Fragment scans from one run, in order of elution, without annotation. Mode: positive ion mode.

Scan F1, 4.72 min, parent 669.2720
669.2712	999
608.7104	118
537.5694	126
459.0249	118
362.2159	126
253.1498	139
251.2539	118
244.2581	122
107.0482	173
106.0754	122

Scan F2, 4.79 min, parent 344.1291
344.1303	143
341.1971	45
309.2021	92
181.1043	45
177.1001	41
164.0818	80
163.0750	999
123.1124	41
106.0335	55
105.0331	315

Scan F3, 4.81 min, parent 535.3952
535.3937	999
533.3098	163
515.3238	90
373.2205	146
370.1247	90
340.2426	106
235.1703	86
157.1016	86
127.0729	93
105.0315	93

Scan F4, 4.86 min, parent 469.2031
469.2035	999
466.2428	58
451.3134	84
434.2540	71
409.1807	99
313.1397	56
261.1078	157
147.1180	88
119.0831	114
105.0714	84

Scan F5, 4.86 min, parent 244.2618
244.2627	999
217.1131	61
195.1840	61
166.0033	75
155.0699	106
145.0640	70
141.1257	64
141.0856	61
139.1066	87
133.0997	134

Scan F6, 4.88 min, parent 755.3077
755.3102	999
753.2822	114
624.0355	114
515.2299	146
464.7885	110
413.2621	121
365.1441	142
253.1575	121
159.0840	164
131.0880	107

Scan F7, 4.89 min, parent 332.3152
332.3154	186
278.2166	50
150.0641	169
149.0592	999
105.0334	141

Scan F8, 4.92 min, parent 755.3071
755.3111	999
592.5635	113
515.2262	145
455.1898	124
254.1583	152
199.1146	156
195.1176	149
133.0998	120
129.0694	174
109.0652	166

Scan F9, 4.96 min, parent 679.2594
437.1957	44
367.1406	90
366.1378	380
365.1354	999
339.1083	47
338.1041	218
337.1050	508
335.2250	85
334.2040	44
293.2098	51

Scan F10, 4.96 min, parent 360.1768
164.0777	149
163.0750	999
109.1004	53
106.0374	49
105.0336	341

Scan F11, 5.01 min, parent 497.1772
497.1763	999
495.2757	129
370.1705	97
331.1905	115
323.2285	90
297.2270	90
261.1082	268
219.1331	87
145.1022	111
143.1070	87

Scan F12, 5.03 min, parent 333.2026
333.2017	209
279.2440	45
150.0617	124
149.0588	999
105.0330	265

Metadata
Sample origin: Homo sapiens
MS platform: maXis
Preparation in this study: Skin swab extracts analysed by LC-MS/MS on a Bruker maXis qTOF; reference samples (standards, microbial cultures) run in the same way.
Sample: material: skin swab
Data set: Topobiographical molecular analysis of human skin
